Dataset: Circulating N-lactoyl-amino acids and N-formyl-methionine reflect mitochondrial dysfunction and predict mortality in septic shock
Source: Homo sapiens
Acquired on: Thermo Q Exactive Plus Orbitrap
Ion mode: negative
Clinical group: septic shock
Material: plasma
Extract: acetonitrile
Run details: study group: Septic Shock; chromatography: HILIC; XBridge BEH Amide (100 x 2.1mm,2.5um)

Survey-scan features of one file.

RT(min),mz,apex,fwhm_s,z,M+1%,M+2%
3.77,74.025,6.0e5,12,-,-,-
3.77,604.317,5.2e5,3,-,-,-
3.77,543.209,5.0e5,10,1,32,-
3.77,236.103,4.8e5,5,-,-,-
3.77,475.291,4.7e5,6,-,-,-
3.77,253.145,4.6e5,7,-,-,-
3.77,290.645,4.5e5,5,-,-,-
3.77,582.296,4.5e5,5,-,-,-
3.77,525.271,4.3e5,6,-,-,-
3.77,415.162,4.2e5,10,-,-,-
3.77,224.028,3.8e5,9,-,-,-
3.77,381.029,3.4e5,5,-,-,-
3.77,361.224,3.1e5,6,-,-,-
3.77,629.118,3.1e5,5,-,-,-
3.77,196.966,3.0e5,5,-,-,-
3.77,128.047,2.8e5,6,-,-,-
3.77,376.162,2.8e5,5,-,-,-
3.77,359.098,2.6e5,5,-,-,-
3.77,195.043,2.4e5,7,-,-,-
3.77,201.027,2.3e5,13,-,-,-
3.77,292.131,2.2e5,6,-,-,-
3.77,220.109,2.0e5,6,-,-,-
3.77,375.095,2.0e5,7,-,-,-
3.77,259.130,1.9e5,8,-,-,-
3.77,481.055,1.8e5,5,-,-,-
3.77,369.085,1.7e5,8,-,-,-
3.77,116.973,1.6e5,55,-,-,-
3.77,289.112,1.4e5,7,-,-,-
3.77,276.978,1.3e5,7,-,-,-
3.77,259.013,1.1e5,7,-,-,-
3.77,115.004,1.1e5,11,-,-,-
3.79,305.034,1.0e6,5,-,-,-
3.79,137.024,9.1e5,6,-,-,-
3.79,232.977,6.2e5,6,-,-,-
3.79,136.040,6.0e5,6,-,-,-
3.79,631.241,5.9e5,7,1,34,-
3.79,341.125,4.7e5,6,-,-,-
3.79,316.065,4.4e5,6,-,-,-
3.79,334.167,4.1e5,7,-,-,-
3.79,381.133,3.9e5,6,-,-,-
